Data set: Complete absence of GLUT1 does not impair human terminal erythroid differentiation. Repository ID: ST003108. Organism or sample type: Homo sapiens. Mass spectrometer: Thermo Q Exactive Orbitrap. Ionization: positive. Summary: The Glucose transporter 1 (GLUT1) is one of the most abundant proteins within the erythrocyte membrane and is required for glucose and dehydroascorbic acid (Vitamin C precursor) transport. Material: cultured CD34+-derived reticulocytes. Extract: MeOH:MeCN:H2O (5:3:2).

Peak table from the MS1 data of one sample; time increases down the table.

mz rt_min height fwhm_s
69.071 0.66 1.2e5 4
100.076 0.66 9.6e4 9
120.966 0.66 9.1e4 9
83.086 0.66 8.2e4 66
144.102 0.66 8.2e4 2
320.108 0.66 6.9e4 3
127.039 0.66 6.3e4 10
290.813 0.66 4.3e4 5
231.097 0.67 2.4e5 1
160.133 0.67 2.0e5 1
134.027 0.67 1.5e5 1
137.081 0.67 1.2e5 1
119.071 0.67 1.2e5 1
214.647 0.67 1.1e5 1
136.062 0.67 9.7e4 2
428.286 0.67 9.4e4 2
262.103 0.67 9.2e4 2
261.037 0.67 4.4e4 7
585.374 0.67 2.5e5 1
306.093 0.67 2.2e5 1
72.082 0.67 2.1e5 1
129.018 0.67 2.1e5 2
521.335 0.67 2.0e5 1
150.055 0.67 1.9e5 2
290.189 0.67 1.9e5 1
263.684 0.67 1.9e5 1
136.076 0.67 1.8e5 1
344.091 0.67 1.7e5 1
165.055 0.67 1.7e5 1
526.361 0.67 1.7e5 1
396.143 0.67 1.6e5 1
210.112 0.67 1.6e5 1
188.115 0.67 1.6e5 1
268.946 0.67 1.6e5 2
274.954 0.67 1.5e5 3
288.118 0.67 1.5e5 1
137.046 0.67 1.5e5 2
351.243 0.67 1.4e5 1
328.075 0.67 1.4e5 1
371.101 0.67 1.3e5 68
162.022 0.67 1.3e5 1
85.029 0.67 1.3e5 4
382.014 0.67 1.3e5 1
155.081 0.67 1.3e5 1
349.055 0.67 1.3e5 1
392.007 0.67 1.3e5 1
384.191 0.67 1.2e5 2
168.066 0.67 1.2e5 2
216.020 0.67 1.2e5 2
509.969 0.67 1.2e5 1
118.123 0.67 1.2e5 2
256.081 0.67 1.2e5 1
388.113 0.67 1.2e5 1
366.041 0.67 1.2e5 1
139.003 0.67 1.1e5 2
238.071 0.67 1.1e5 1
123.044 0.67 1.1e5 2
336.066 0.67 1.1e5 1
460.183 0.67 9.2e4 1
463.943 0.67 8.3e4 1
487.987 0.67 8.3e4 2
208.118 0.67 8.1e4 1
450.031 0.67 7.8e4 2
111.008 0.67 7.7e4 2
158.092 0.67 7.6e4 2
121.040 0.67 7.5e4 1
466.006 0.67 7.3e4 2
421.958 0.67 7.0e4 2
525.944 0.67 6.8e4 1
472.013 0.67 6.7e4 1
344.049 0.67 6.4e4 1
145.049 0.67 5.6e4 2
125.071 0.67 3.9e4 5
218.139 0.68 1.6e5 2
283.019 0.68 1.3e5 8
304.066 0.68 1.2e5 1
247.166 0.68 1.2e5 1
258.980 0.68 1.1e5 2
290.927 0.68 8.1e4 2
100.989 0.68 6.4e4 6
150.058 0.68 6.2e4 2
193.008 0.68 4.9e4 6
173.021 0.68 4.6e4 7
124.938 0.69 7.8e4 7
113.000 0.69 7.1e4 6
298.993 0.69 5.3e4 8
160.920 0.69 3.9e4 6
374.795 0.69 3.4e4 4
354.779 0.69 3.4e4 2
214.850 0.69 3.2e4 3
294.854 0.70 7.0e4 6
107.028 0.70 3.9e4 3
274.792 0.70 3.5e4 2
753.257 0.70 2.8e4 2
254.823 0.70 2.5e4 1
170.096 0.70 2.5e4 62
359.064 0.70 2.4e4 5
140.011 0.70 1.1e5 5
212.043 0.70 1.0e5 11
300.863 0.70 7.8e4 6
148.097 0.70 5.7e4 60
316.836 0.70 5.3e4 4
127.087 0.70 4.5e4 5
358.821 0.70 3.9e4 4
370.753 0.70 3.8e4 3
270.810 0.70 3.6e4 3
260.870 0.70 3.3e4 5
328.769 0.70 3.3e4 3
330.766 0.70 3.2e4 3
492.935 0.70 2.9e4 3
280.847 0.70 2.9e4 4
117.023 0.70 2.8e4 5
228.813 0.70 2.8e4 2
160.097 0.70 2.2e4 16
278.881 0.71 1.5e5 5
145.097 0.71 1.4e5 4
86.061 0.71 8.4e4 13
135.003 0.71 5.1e4 3
98.061 0.71 4.8e4 4
284.888 0.71 5.0e4 3
331.110 0.72 4.7e4 4
352.813 0.72 2.5e4 2
378.057 0.72 2.3e4 9
379.212 0.73 1.5e5 7
262.907 0.73 1.4e5 6
93.012 0.73 5.8e4 7
382.865 0.73 2.3e4 4
741.194 0.73 1.9e4 57
116.107 0.73 1.7e4 6
131.082 0.75 7.1e4 12
72.045 0.75 6.0e4 38
84.064 0.75 1.7e4 4
88.076 0.75 1.6e5 8
284.164 0.75 1.1e5 8
198.097 0.75 1.8e4 7
227.164 0.75 1.8e4 57
446.120 0.75 1.4e4 9
117.103 0.76 1.0e5 9
76.076 0.76 9.2e4 9
71.061 0.76 7.1e4 43
104.071 0.76 4.6e4 15
90.092 0.76 4.5e4 17
106.087 0.76 4.3e4 7
293.025 0.76 4.0e4 15
317.196 0.76 4.0e4 7
360.083 0.76 1.9e4 2
185.980 0.76 1.8e4 5
299.013 0.76 1.8e4 12
224.948 0.76 1.7e4 4
159.013 0.77 5.7e4 6
229.907 0.77 2.5e4 11
177.958 0.77 2.1e4 13
128.071 0.77 1.9e4 59
200.201 0.77 1.7e4 4
115.958 0.77 1.6e4 2
172.956 0.77 1.1e5 24
182.029 0.77 7.9e4 6
372.545 0.77 6.6e4 43
174.957 0.77 1.5e4 9
195.930 0.79 1.4e4 5
133.930 0.79 3.0e4 18
332.078 0.79 2.5e4 4
129.935 0.79 2.0e4 16
205.086 0.79 1.3e4 3
308.582 0.80 4.5e4 4
460.183 0.80 3.8e4 4
651.114 0.80 3.7e4 3
615.174 0.80 3.3e4 2
76.023 0.80 3.1e4 4
167.143 0.80 2.7e4 61
136.931 0.80 2.6e4 26
245.160 0.80 2.4e4 4
116.017 0.80 2.4e4 5
657.121 0.80 2.3e4 4
350.057 0.80 2.2e4 5
216.087 0.80 2.2e4 2
637.156 0.80 2.1e4 2
291.064 0.80 1.9e4 2
154.942 0.80 1.7e4 10
598.131 0.80 1.6e4 3
93.070 0.80 1.4e4 3
200.103 0.81 2.4e5 4
306.093 0.81 2.1e5 6
546.189 0.81 1.8e5 4
172.977 0.81 1.8e5 11
330.058 0.81 1.5e5 5
233.059 0.81 1.4e5 4
635.140 0.81 1.2e5 3
328.075 0.81 1.1e5 5
155.081 0.81 1.0e5 4
133.927 0.81 8.3e4 23
234.097 0.81 6.8e4 4
356.076 0.81 6.0e4 15
344.049 0.81 6.0e4 6
238.071 0.81 5.8e4 5
162.022 0.81 5.5e4 4
208.982 0.81 5.3e4 10
150.058 0.81 4.5e4 4
412.138 0.81 4.4e4 4
352.117 0.81 4.2e4 4
